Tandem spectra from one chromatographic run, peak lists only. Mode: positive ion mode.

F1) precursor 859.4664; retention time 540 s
791.4781 (999)
792.4813 (628)
557.2995 (269)
791.5521 (226)
558.2787 (193)
226.9524 (187)
158.9634 (172)
557.2526 (163)
573.4639 (163)
280.1430 (157)
474.9431 (154)
559.8064 (154)
797.4702 (154)
484.8613 (151)
380.9359 (148)
546.8905 (139)
585.9315 (139)
560.2868 (136)

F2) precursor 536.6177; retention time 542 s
536.6142 (999)
336.9304 (106)
262.9251 (104)
192.0243 (99)
158.9715 (96)
469.3571 (94)
534.1816 (93)
179.0844 (88)
209.0252 (88)
165.9568 (85)
200.9590 (85)
324.8470 (83)
512.5927 (81)
534.4255 (81)
472.3411 (80)
263.9302 (78)
330.2460 (76)
534.0712 (76)

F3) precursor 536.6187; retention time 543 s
536.6108 (999)
318.7911 (111)
200.9531 (82)
280.9299 (70)
257.1681 (67)
193.0818 (63)
250.1350 (63)
302.9572 (63)
329.2373 (63)
408.7842 (62)
119.0934 (60)
240.9082 (59)
197.9766 (58)
223.1412 (58)
375.7877 (58)
331.2042 (57)
180.1003 (56)
194.9306 (56)

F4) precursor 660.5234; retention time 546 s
518.4917 (999)
519.4965 (349)
262.2550 (332)
500.4848 (249)
263.2554 (224)
280.2583 (166)
501.4888 (106)
502.4890 (103)
281.2675 (98)
520.5049 (98)
158.9680 (75)
204.1966 (75)
262.2968 (70)
629.4113 (70)
641.5046 (66)
433.3622 (65)
515.2229 (65)
332.0023 (62)

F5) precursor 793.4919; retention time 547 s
793.4908 (999)
517.2779 (87)
598.7925 (67)
430.9172 (66)
336.2586 (65)
525.8431 (64)
404.8990 (61)
579.8259 (59)
149.1390 (58)
185.1647 (57)
205.1019 (56)
587.2499 (56)
196.0778 (54)
458.3674 (54)
541.8536 (53)
315.0049 (52)
184.0695 (50)
257.1588 (50)

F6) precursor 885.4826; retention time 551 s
817.4846 (999)
818.4888 (486)
819.4907 (174)
583.2997 (169)
226.9508 (138)
399.9802 (79)
404.9948 (76)
451.3849 (76)
820.4803 (76)
542.9333 (75)
227.2177 (71)
158.9612 (69)
515.2769 (67)
362.9333 (65)
516.2667 (64)
584.2806 (64)
495.3035 (62)
818.6205 (60)

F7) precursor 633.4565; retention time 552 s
226.9518 (999)
633.4505 (548)
359.2643 (523)
173.1348 (476)
187.1575 (441)
267.2102 (344)
331.2229 (338)
229.1939 (320)
201.1615 (313)
155.0694 (294)
134.1084 (282)
459.3643 (282)
285.2153 (276)
171.1203 (272)
265.1671 (260)
445.3123 (260)
332.2260 (244)
291.1847 (235)

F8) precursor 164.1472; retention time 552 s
135.1060 (999)
134.0979 (700)
120.0827 (343)
164.1444 (297)
149.1202 (256)
148.1137 (240)
106.0653 (143)
132.0825 (111)
133.0811 (107)
149.0854 (107)
118.0662 (99)
136.1082 (93)
121.0865 (87)
107.0770 (81)
137.1086 (81)
123.0635 (79)
150.1931 (73)

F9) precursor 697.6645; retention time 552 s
360.3258 (999)
311.2912 (201)
270.9783 (196)
361.3229 (168)
444.3076 (146)
151.9861 (144)
158.9639 (137)
420.8954 (137)
135.0078 (132)
540.7510 (127)
249.1539 (120)
220.9438 (113)
202.9980 (108)
393.8779 (108)
226.9484 (105)
200.9503 (103)
273.0209 (103)
288.9282 (103)

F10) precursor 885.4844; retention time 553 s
817.4807 (999)
583.2879 (433)
818.4874 (287)
584.1697 (165)
547.2025 (151)
505.8330 (149)
720.7200 (135)
585.3007 (133)
197.9709 (125)
394.8736 (125)
411.8961 (125)
622.8170 (125)
693.4360 (120)
781.8119 (117)
200.1160 (112)
200.9586 (112)
722.7944 (112)
437.8722 (109)

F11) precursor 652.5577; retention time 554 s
652.5497 (999)
368.2818 (191)
165.1672 (142)
372.8693 (130)
228.9579 (124)
264.9366 (118)
147.1189 (116)
158.9637 (116)
235.2002 (112)
226.9520 (108)
309.1966 (106)
172.0728 (104)
200.9476 (102)
404.9027 (100)
207.1705 (98)
244.9818 (96)
514.1841 (96)
293.8850 (94)

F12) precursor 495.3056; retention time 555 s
495.3002 (999)
158.9662 (607)
288.9352 (198)
224.9286 (191)
301.8153 (184)
194.1258 (177)
220.9321 (177)
308.8047 (163)
318.7990 (163)
366.8222 (149)
358.1488 (146)
336.7970 (142)
381.8054 (139)
223.9179 (135)
381.2978 (135)
435.3071 (135)
408.7863 (128)
446.3001 (128)

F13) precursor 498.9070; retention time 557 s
226.9513 (999)
158.9655 (394)
496.3247 (124)
310.9379 (104)
235.1328 (97)
401.9084 (97)
302.8427 (87)
496.8276 (78)
216.9125 (75)
447.2040 (74)
282.2155 (70)
362.9245 (69)
409.8066 (69)
295.1483 (67)
294.9329 (64)
429.8553 (63)
162.0141 (60)
412.2234 (60)

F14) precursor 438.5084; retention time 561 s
438.5034 (999)
274.8689 (101)
367.2035 (98)
300.8895 (92)
234.9226 (90)
436.3291 (90)
173.9811 (84)
399.2123 (82)
242.1021 (80)
184.1072 (77)
365.1889 (73)
284.8900 (69)
436.4996 (50)

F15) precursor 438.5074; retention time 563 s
438.5049 (999)
107.9727 (149)
265.2088 (146)
383.2083 (123)
158.9637 (119)
215.1256 (114)
218.9370 (112)
270.3247 (110)
300.8792 (107)
301.2072 (105)
128.9564 (103)
179.0657 (103)
196.9979 (101)
227.0648 (94)
221.1037 (87)
214.2479 (82)
371.1689 (82)
436.1920 (82)

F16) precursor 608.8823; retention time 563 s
200.9543 (999)
226.9518 (242)
168.9440 (171)
336.9255 (161)
135.0041 (141)
270.9836 (138)
539.3270 (136)
268.9359 (131)
123.0437 (118)
158.9612 (116)
294.9402 (113)
398.8824 (106)
581.2065 (106)
359.8538 (103)
379.9234 (103)
200.9956 (101)
201.9391 (98)
378.9349 (98)

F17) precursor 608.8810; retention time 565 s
200.9523 (999)
135.0055 (380)
226.9519 (275)
158.9611 (255)
336.9274 (192)
383.1418 (190)
270.9935 (177)
266.9713 (160)
572.8212 (152)
467.8185 (145)
268.9452 (132)
270.2787 (132)
270.8778 (127)
581.7772 (127)
476.1413 (120)
216.9185 (112)
320.8809 (112)
606.3883 (112)

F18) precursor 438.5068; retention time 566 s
243.2954 (999)
138.1404 (963)
129.9843 (910)
222.9062 (821)
226.9461 (821)
263.1252 (821)
373.1532 (821)
436.3867 (784)
218.9248 (749)
242.2814 (749)
270.3177 (731)
381.1884 (696)
273.1884 (500)
371.1644 (481)
268.0615 (410)
436.2245 (357)

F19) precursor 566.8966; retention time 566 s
226.9497 (999)
158.9646 (451)
397.2617 (156)
309.3326 (146)
239.1628 (144)
434.9120 (134)
120.9859 (129)
222.9389 (127)
390.8697 (127)
565.3386 (127)
248.1557 (117)
282.2755 (117)
413.2623 (115)
369.2957 (112)
301.1445 (110)
563.2679 (110)
235.1602 (107)
262.9025 (107)

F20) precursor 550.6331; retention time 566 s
550.6270 (999)
548.6145 (201)
298.8867 (148)
355.2021 (146)
230.9373 (134)
158.9634 (130)
301.1342 (128)
416.2169 (113)
200.9473 (107)
121.0034 (103)
348.8061 (101)
184.9206 (99)
226.9504 (99)
320.1501 (99)
516.2839 (91)
548.4320 (89)
333.2938 (87)
367.2334 (87)

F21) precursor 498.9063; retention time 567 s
158.9632 (999)
226.9546 (699)
285.1379 (177)
346.1681 (172)
495.8604 (166)
318.8123 (160)
278.9282 (140)
455.0315 (140)
497.2173 (140)
369.2380 (135)
455.2990 (117)
292.9093 (115)
410.7936 (115)
336.8087 (109)
159.9610 (106)
193.0841 (106)
300.8887 (106)
314.1285 (103)

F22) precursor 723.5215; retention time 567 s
723.5135 (999)
226.9520 (267)
312.9738 (239)
179.0492 (226)
537.6075 (205)
123.0412 (202)
455.9107 (186)
685.4317 (186)
294.9338 (183)
239.9665 (180)
386.8624 (168)
135.0042 (161)
265.9669 (161)
204.1789 (155)
514.8870 (155)
339.8360 (152)
362.9248 (149)
413.2618 (146)

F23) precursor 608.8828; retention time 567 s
200.9534 (999)
226.9549 (248)
270.9812 (154)
605.3143 (154)
135.0029 (148)
498.2740 (145)
245.1923 (140)
129.9909 (132)
322.8582 (132)
544.3007 (124)
357.1360 (121)
202.9948 (118)
593.4311 (118)
274.9045 (116)
336.9269 (113)
162.1355 (110)
460.3920 (108)
362.9248 (105)

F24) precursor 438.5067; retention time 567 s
438.5014 (999)
270.3109 (176)
271.8838 (154)
226.9532 (152)
227.2501 (152)
298.1333 (144)
111.0441 (129)
186.2272 (127)
242.2780 (117)
213.9939 (114)
180.0091 (112)
236.9241 (109)
240.9200 (109)
436.3945 (104)
422.8403 (99)
163.0668 (97)
175.1270 (97)
214.2531 (80)

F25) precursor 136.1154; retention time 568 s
121.0893 (999)
120.0828 (637)
136.1137 (335)
106.0678 (256)
134.0972 (157)
122.0899 (131)
118.0654 (92)
119.0715 (59)
105.0620 (58)
92.0482 (56)
91.0592 (52)
103.0529 (50)
122.8426 (48)
123.1626 (46)
92.0627 (37)
121.1172 (35)
54.0474 (34)
121.9267 (34)

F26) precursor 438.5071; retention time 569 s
438.5026 (999)
240.1546 (161)
214.2531 (139)
267.2798 (134)
288.1772 (124)
301.2167 (116)
246.9093 (106)
301.7005 (81)
249.1031 (78)
435.1316 (78)
242.2904 (73)
432.3505 (66)

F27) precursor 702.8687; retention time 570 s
226.9534 (999)
200.9546 (176)
359.8985 (166)
523.3304 (164)
362.9311 (146)
173.0110 (143)
474.9431 (133)
699.4966 (128)
150.9744 (123)
482.8344 (123)
319.2428 (116)
363.9269 (116)
489.9315 (116)
294.9372 (113)
158.9659 (111)
699.9915 (108)
510.8269 (106)
545.7833 (106)

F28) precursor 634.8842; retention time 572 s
226.9538 (999)
158.9673 (241)
129.1123 (165)
296.9839 (163)
377.1933 (142)
390.8645 (136)
360.9038 (131)
227.9527 (129)
201.0378 (121)
323.1880 (121)
362.9253 (115)
567.2239 (113)
303.2344 (107)
159.9764 (105)
569.3351 (105)
294.9468 (102)
501.8576 (97)
322.1762 (94)

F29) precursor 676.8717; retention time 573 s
200.9547 (999)
226.9563 (244)
336.9233 (203)
429.3566 (176)
650.8652 (173)
404.9178 (163)
270.9729 (151)
619.4944 (146)
295.9389 (141)
565.1122 (141)
592.8702 (138)
362.9219 (135)
227.9592 (128)
340.2185 (128)
602.5281 (128)
619.8759 (125)
205.0676 (123)
425.2879 (123)

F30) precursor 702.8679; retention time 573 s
226.9521 (999)
158.9619 (401)
362.9281 (362)
326.8944 (258)
294.9401 (251)
430.9367 (219)
197.0789 (212)
296.9840 (209)
227.9562 (189)
558.8234 (186)
406.2412 (166)
508.3118 (163)
177.0924 (157)
249.1603 (157)
520.9210 (153)
347.8929 (150)
347.2955 (140)
546.7748 (137)

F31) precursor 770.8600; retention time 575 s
294.9367 (999)
614.8510 (707)
226.9516 (636)
227.9648 (428)
441.3060 (402)
738.9182 (383)
228.9575 (376)
521.8425 (376)
729.1804 (363)
430.9146 (357)
197.0841 (350)
463.8876 (344)
681.0604 (344)
453.9160 (337)
481.3573 (331)
755.0178 (331)
655.5231 (324)
414.7888 (311)

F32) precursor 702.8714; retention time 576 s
226.9517 (999)
362.9230 (399)
228.9541 (212)
294.9370 (174)
349.0099 (166)
158.9757 (161)
239.9662 (135)
227.0759 (133)
458.8257 (133)
200.9525 (130)
134.1048 (128)
158.9581 (128)
218.9833 (128)
455.8338 (128)
645.7855 (125)
265.9570 (120)
695.9364 (120)
230.9580 (118)

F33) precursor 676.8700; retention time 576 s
200.9543 (999)
336.9216 (396)
270.9823 (347)
226.9498 (222)
404.9133 (188)
431.8495 (154)
306.8971 (136)
362.9270 (129)
612.9022 (113)
268.9316 (111)
339.2233 (111)
133.0835 (102)
472.9318 (102)
645.1182 (102)
311.2214 (100)
502.3823 (97)
601.3738 (97)
337.9270 (93)

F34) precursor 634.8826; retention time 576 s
226.9514 (999)
158.9679 (317)
344.8361 (156)
135.0051 (146)
227.9682 (131)
120.9857 (129)
294.9381 (129)
571.2487 (129)
362.9173 (122)
238.9315 (120)
221.1443 (114)
455.8083 (111)
407.8098 (109)
416.8334 (101)
107.9620 (96)
429.1531 (92)
476.8784 (90)
140.9636 (88)

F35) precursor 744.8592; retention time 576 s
200.9531 (999)
404.9189 (575)
270.9823 (337)
226.9550 (295)
565.7870 (265)
651.8077 (226)
301.9076 (217)
336.9337 (208)
107.9702 (187)
421.2535 (184)
413.2574 (175)
550.3201 (171)
201.9610 (169)
239.0915 (169)
724.4256 (162)
474.9942 (160)
500.8713 (156)
158.9706 (153)

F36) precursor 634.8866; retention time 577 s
226.9525 (999)
158.9695 (316)
129.9841 (192)
235.1294 (180)
598.3961 (171)
299.3166 (168)
461.8279 (168)
311.3095 (165)
262.9152 (160)
202.9919 (154)
294.9341 (154)
368.8518 (154)
413.2618 (151)
302.9496 (148)
277.1727 (145)
228.9573 (142)
362.9248 (139)
260.1698 (136)

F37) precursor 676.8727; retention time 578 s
200.9554 (999)
336.9267 (793)
226.9542 (262)
135.0171 (223)
525.7831 (210)
281.1001 (203)
540.9223 (203)
237.1177 (187)
407.8351 (180)
310.9591 (177)
406.9554 (174)
136.0017 (164)
401.2785 (164)
650.8599 (164)
674.5900 (164)
265.0952 (160)
617.4750 (160)
673.5175 (151)

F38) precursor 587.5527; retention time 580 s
587.5504 (999)
246.9850 (232)
176.9892 (218)
200.9466 (185)
244.9780 (175)
525.8793 (175)
300.9110 (172)
151.0822 (159)
393.3056 (159)
319.3073 (155)
341.9534 (155)
218.9252 (149)
227.9533 (149)
233.0869 (146)
449.2311 (146)
585.5229 (146)
228.9700 (142)
313.1953 (142)

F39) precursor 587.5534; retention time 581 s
587.5500 (999)
585.4998 (215)
324.9075 (183)
200.9546 (181)
585.3896 (173)
336.9258 (162)
585.5802 (162)
179.0681 (159)
311.2434 (149)
315.0063 (149)
367.9129 (146)
439.2686 (146)
187.1166 (144)
243.9479 (141)
137.0550 (138)
226.9492 (135)
321.2089 (133)
453.0986 (128)

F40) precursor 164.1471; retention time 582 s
135.1049 (999)
134.0975 (721)
149.1213 (389)
120.0834 (340)
164.1468 (327)
148.1135 (308)
121.0879 (240)
150.1248 (135)
136.1147 (124)
146.0923 (122)
119.0761 (111)
132.0825 (109)
133.0931 (107)
122.0830 (103)
117.0607 (96)
105.0602 (94)
122.1006 (88)
146.0755 (83)

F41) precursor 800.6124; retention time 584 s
800.6036 (999)
158.9653 (288)
413.2631 (233)
226.9543 (195)
498.8977 (195)
718.8524 (186)
137.1134 (184)
362.9183 (184)
308.9028 (178)
416.8838 (172)
150.1322 (166)
327.0530 (163)
356.8738 (154)
395.9071 (154)
256.9768 (149)
604.4890 (146)
795.2758 (146)
137.0156 (143)

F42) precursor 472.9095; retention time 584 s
200.9527 (999)
135.0030 (254)
270.9805 (214)
226.9541 (191)
471.3305 (159)
237.1209 (155)
336.9257 (140)
397.8005 (124)
271.9962 (114)
269.0045 (110)
387.8232 (106)
470.4097 (106)
252.0905 (104)
294.8958 (104)
364.9875 (104)
205.1047 (102)
357.1295 (98)
356.8738 (96)

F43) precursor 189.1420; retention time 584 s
134.0995 (999)
149.1238 (430)
135.1005 (207)
160.1115 (205)
160.0823 (167)
131.0577 (117)
147.0900 (111)
121.0891 (109)
172.1159 (105)
62.9437 (102)
91.0537 (88)
150.1258 (86)
173.1082 (86)
174.1315 (86)
148.1079 (76)
170.1308 (62)

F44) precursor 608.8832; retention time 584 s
200.9537 (999)
135.0043 (491)
336.9248 (358)
606.8987 (205)
136.0041 (202)
394.8979 (191)
208.1456 (188)
144.0024 (179)
201.9589 (173)
606.3781 (159)
280.9636 (156)
158.9622 (150)
300.9034 (150)
226.9563 (147)
235.1423 (144)
270.9796 (144)
347.2438 (141)
322.8556 (136)

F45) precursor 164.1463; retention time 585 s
134.0975 (999)
135.1069 (979)
120.0818 (564)
136.1088 (461)
164.1437 (350)
148.1152 (220)
149.1204 (216)
121.0914 (187)
106.0642 (139)
146.0954 (135)
117.0585 (127)
132.0710 (119)
110.0985 (117)
107.0770 (115)
148.0738 (103)
162.1180 (101)
136.0759 (99)
153.0799 (95)

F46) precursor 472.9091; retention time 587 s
200.9525 (999)
226.9561 (216)
471.3258 (192)
135.0103 (183)
270.9779 (95)
406.2163 (92)
300.8791 (91)
121.0649 (84)
339.1731 (64)
197.9767 (62)
408.2051 (62)
427.2808 (55)
336.9201 (47)
373.2882 (47)
413.2669 (47)
471.2643 (47)
158.9637 (45)
251.1622 (45)

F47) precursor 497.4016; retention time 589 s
497.3969 (999)
158.9652 (125)
226.9520 (111)
318.7918 (34)
236.9094 (22)
231.7913 (22)
426.8203 (21)
150.1273 (21)
159.9664 (20)
332.7968 (20)
155.0586 (18)
397.1275 (18)
479.2516 (18)
463.2629 (18)
314.8175 (18)
374.8934 (17)
227.9472 (17)
307.7914 (17)

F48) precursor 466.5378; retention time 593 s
466.5341 (999)
277.1170 (169)
271.1039 (155)
432.8399 (155)
171.0691 (153)
464.2656 (137)
151.1238 (134)
397.1273 (121)
412.8462 (112)
310.1420 (110)
332.8911 (107)
408.2131 (107)
265.9611 (102)
464.3771 (102)
262.8609 (99)
464.4457 (88)
332.2704 (80)
222.0100 (48)

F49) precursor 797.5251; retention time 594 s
797.5195 (999)
226.9537 (509)
158.9644 (317)
455.8602 (298)
216.9212 (288)
135.0007 (283)
333.9626 (279)
378.9265 (264)
687.7352 (259)
282.9513 (255)
315.0112 (250)
410.2577 (245)
795.5145 (245)
200.9614 (216)
459.8887 (211)
370.2103 (207)
401.9201 (207)
572.8356 (197)

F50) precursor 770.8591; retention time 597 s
226.9524 (999)
362.9266 (259)
430.9168 (208)
553.7687 (175)
265.9552 (164)
630.8004 (151)
412.8750 (148)
480.8349 (137)
242.9205 (135)
195.0087 (122)
320.8742 (122)
364.9269 (122)
158.9615 (115)
729.4136 (115)
337.1461 (113)
227.9505 (111)
369.8820 (111)
562.8112 (111)

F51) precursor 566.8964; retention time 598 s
226.9514 (999)
158.9655 (817)
310.3126 (222)
227.9559 (174)
282.2822 (149)
291.9025 (140)
430.4705 (130)
135.0078 (124)
327.3406 (124)
565.3342 (121)
311.2960 (103)
533.3625 (103)
398.0915 (100)
434.9041 (92)
298.9213 (90)
340.9198 (90)
224.0309 (88)
281.1267 (86)

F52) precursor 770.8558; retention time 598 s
226.9539 (999)
430.9080 (461)
362.9260 (455)
158.9636 (306)
199.0758 (209)
200.9474 (195)
276.9380 (192)
699.5446 (186)
313.1633 (180)
294.9365 (177)
437.8683 (177)
428.8823 (172)
227.9561 (152)
453.8148 (146)
702.6219 (140)
286.0431 (137)
363.9308 (137)
413.2689 (137)

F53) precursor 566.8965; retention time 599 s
226.9535 (999)
158.9652 (425)
227.9609 (209)
510.8540 (164)
385.8341 (154)
224.8597 (148)
221.1123 (141)
281.3001 (136)
135.0008 (132)
174.9456 (127)
311.2959 (127)
312.3291 (125)
339.1141 (120)
148.9590 (118)
255.1167 (118)
293.1788 (114)
154.9692 (109)
294.9295 (100)

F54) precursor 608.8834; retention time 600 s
200.9547 (999)
135.0061 (179)
336.9244 (167)
319.2215 (134)
226.9544 (132)
289.1479 (118)
227.9546 (114)
252.9756 (111)
239.9668 (106)
265.9641 (102)
291.8683 (102)
151.0723 (100)
270.9808 (100)
272.9944 (95)
607.3685 (91)
378.9111 (90)
310.9203 (86)
255.2279 (84)

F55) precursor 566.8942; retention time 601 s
226.9528 (999)
158.9656 (847)
157.9864 (110)
505.3318 (99)
239.0336 (91)
283.2685 (91)
216.9242 (90)
228.2264 (87)
160.9670 (84)
282.2689 (82)
294.9363 (82)
296.8911 (74)
497.1558 (74)
310.3240 (73)
90.9796 (71)
252.8774 (71)
228.9546 (67)
391.8579 (67)

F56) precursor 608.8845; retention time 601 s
200.9537 (999)
226.9485 (191)
336.9309 (187)
135.0063 (182)
488.8353 (108)
201.9614 (100)
132.9879 (96)
349.1631 (93)
135.0563 (89)
294.1439 (88)
197.9751 (84)
190.9279 (83)
588.8062 (83)
158.9635 (81)
270.9832 (81)
436.8650 (81)
228.9606 (79)
605.3738 (79)

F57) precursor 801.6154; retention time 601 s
801.6046 (999)
104.1097 (955)
194.0839 (810)
294.9346 (777)
430.9246 (744)
270.9857 (722)
284.0002 (666)
134.9961 (655)
226.9528 (655)
648.8148 (655)
516.9489 (633)
538.3190 (633)
530.8761 (611)
409.0977 (599)
472.3834 (555)
484.1649 (555)
336.9370 (544)
446.9057 (544)

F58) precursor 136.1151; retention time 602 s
121.0906 (999)
120.0818 (347)
136.1130 (238)
106.0655 (194)
134.0994 (183)
122.0897 (129)
133.0862 (65)
94.0692 (50)
91.0546 (37)
115.0562 (35)
108.0844 (34)
105.0581 (32)
107.0656 (32)
125.0807 (31)
103.0611 (29)
119.0739 (29)
93.0624 (25)
107.9086 (25)

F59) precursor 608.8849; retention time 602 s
200.9526 (999)
270.9774 (285)
226.9502 (263)
336.9227 (255)
271.0188 (126)
201.9580 (113)
132.9875 (107)
135.0053 (102)
607.3171 (102)
502.8793 (100)
245.8135 (98)
242.9420 (96)
158.9586 (81)
241.9999 (80)
605.3697 (80)
202.9938 (78)
228.9579 (78)
371.1688 (78)

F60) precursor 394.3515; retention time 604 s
322.2517 (999)
134.0985 (698)
324.2580 (539)
282.1124 (504)
135.0021 (486)
123.0394 (469)
135.1039 (460)
323.2549 (460)
226.9540 (398)
309.2353 (398)
275.2058 (362)
189.0192 (292)
364.1897 (292)
379.3188 (256)

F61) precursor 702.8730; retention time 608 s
226.9523 (999)
362.9264 (394)
158.9664 (368)
280.1229 (159)
469.9165 (152)
200.9613 (133)
430.8506 (129)
340.9120 (123)
293.2024 (121)
282.1483 (119)
270.9790 (114)
422.9633 (112)
227.9572 (110)
268.9353 (110)
498.8831 (110)
113.1322 (108)
294.9379 (108)
507.4228 (108)

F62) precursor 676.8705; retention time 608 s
200.9524 (999)
336.9249 (560)
270.9796 (330)
404.9166 (328)
226.9533 (206)
134.9998 (188)
201.0036 (142)
271.9725 (140)
158.9688 (138)
493.0903 (136)
129.9877 (133)
265.9669 (131)
347.1020 (131)
363.3042 (131)
378.9960 (131)
212.0393 (129)
373.2414 (129)
605.3000 (129)

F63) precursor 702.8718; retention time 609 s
226.9513 (999)
362.9241 (193)
294.9372 (175)
158.9657 (142)
226.9911 (126)
200.9612 (107)
135.0006 (97)
161.0552 (94)
249.1503 (94)
430.9221 (93)
635.5656 (84)
429.3309 (83)
637.4584 (83)
638.3632 (83)
150.1269 (82)
342.0261 (82)
364.9104 (82)
336.9293 (80)

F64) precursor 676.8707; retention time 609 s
200.9529 (999)
336.9264 (537)
226.9510 (516)
270.9777 (407)
135.0049 (288)
404.9070 (206)
233.9134 (164)
338.9268 (159)
228.1180 (156)
612.5187 (145)
375.9645 (143)
396.3297 (143)
469.3254 (143)
617.5133 (143)
472.2401 (140)
592.5104 (137)
174.9507 (135)
434.8951 (135)

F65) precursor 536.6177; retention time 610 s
536.6121 (999)
534.5970 (58)
158.9641 (52)
363.7815 (43)
291.9055 (42)
363.8430 (41)
520.1480 (41)
226.9473 (40)
197.9700 (35)
453.7883 (35)
293.1785 (34)
516.8535 (34)
278.0715 (33)
308.7971 (33)
435.2148 (32)
365.7854 (32)
129.9904 (31)
265.9833 (31)

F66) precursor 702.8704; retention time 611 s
226.9533 (999)
362.9279 (198)
158.9675 (157)
420.9029 (133)
216.9221 (126)
418.8924 (119)
363.9372 (117)
254.1098 (115)
294.9410 (114)
205.0557 (110)
296.9388 (106)
430.9111 (106)
244.9806 (101)
310.9270 (92)
244.9245 (90)
587.4591 (90)
480.8159 (87)
265.9638 (85)

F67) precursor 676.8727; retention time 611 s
200.9519 (999)
336.9290 (577)
270.9743 (538)
226.9513 (282)
404.9243 (258)
326.3075 (200)
132.9850 (194)
405.9236 (179)
337.0975 (173)
145.1051 (170)
338.0006 (170)
310.2115 (161)
452.8819 (161)
650.8689 (158)
264.9262 (155)
615.4628 (155)
202.9977 (152)
282.1985 (152)

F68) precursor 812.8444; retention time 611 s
150.1291 (999)
404.9138 (310)
265.9651 (282)
540.8829 (254)
474.9449 (234)
472.8990 (229)
495.2182 (206)
469.9509 (201)
151.1235 (198)
242.9268 (190)
608.8726 (187)
472.9757 (181)
430.9160 (167)
470.9221 (167)
158.9616 (165)
258.1579 (162)
542.9183 (159)
542.9738 (159)

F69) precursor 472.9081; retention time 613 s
135.0038 (999)
270.9825 (225)
127.0716 (221)
160.9696 (221)
158.9674 (215)
471.3892 (192)
136.0039 (189)
200.9538 (189)
295.0253 (179)
132.9874 (172)
233.1838 (156)
380.8739 (156)
471.3237 (156)
342.8700 (153)
401.2305 (153)
183.1093 (150)
441.1935 (150)
379.7833 (146)

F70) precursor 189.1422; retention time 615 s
134.0984 (999)
149.1197 (822)
135.0989 (289)
174.1215 (283)
93.0719 (256)
160.1155 (198)
173.1056 (186)
147.1042 (177)
172.1143 (177)
145.0908 (174)
148.1118 (174)
118.0618 (168)
175.1351 (165)
134.1212 (146)
150.1246 (146)
108.0946 (143)
146.0970 (125)
136.1617 (119)

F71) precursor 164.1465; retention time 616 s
135.1051 (999)
134.0984 (582)
149.1208 (358)
120.0823 (310)
164.1453 (224)
148.1165 (212)
136.1075 (191)
119.0756 (190)
121.0889 (125)
135.1316 (75)
146.0984 (70)
108.0843 (62)
94.0691 (60)
150.1174 (58)
132.0801 (54)
133.0827 (54)
122.1005 (52)
133.0241 (47)

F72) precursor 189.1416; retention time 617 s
134.0988 (999)
149.1169 (637)
135.1016 (231)
150.1220 (182)
172.1171 (129)
106.9062 (124)
133.0886 (122)
145.0766 (113)
132.0757 (111)
174.1228 (100)
160.1124 (89)
149.8348 (44)

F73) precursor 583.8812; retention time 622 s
226.9498 (999)
270.9747 (370)
242.9280 (259)
191.0626 (222)
150.1295 (219)
294.9362 (219)
581.3591 (219)
158.9665 (215)
243.9427 (209)
385.2752 (209)
581.8439 (209)
469.3733 (188)
244.9839 (182)
312.9904 (178)
308.9022 (172)
135.0146 (165)
434.8789 (165)
445.0936 (165)

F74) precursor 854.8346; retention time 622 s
150.1282 (999)
226.9530 (420)
378.9151 (296)
447.9031 (296)
151.1298 (290)
310.9307 (281)
448.8972 (269)
446.9027 (245)
200.9535 (238)
158.9646 (199)
583.8762 (187)
352.8991 (181)
514.8814 (181)
216.9300 (178)
270.9834 (178)
852.4918 (178)
430.9245 (172)
437.1853 (163)

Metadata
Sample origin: Acropora yongei
MS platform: maXis
Study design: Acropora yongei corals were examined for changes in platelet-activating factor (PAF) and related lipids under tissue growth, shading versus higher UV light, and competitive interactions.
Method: C18 UPLC, positive ESI, maXis Q-TOF
Material: coral tissue extract
Extract: 70% methanol
Dataset: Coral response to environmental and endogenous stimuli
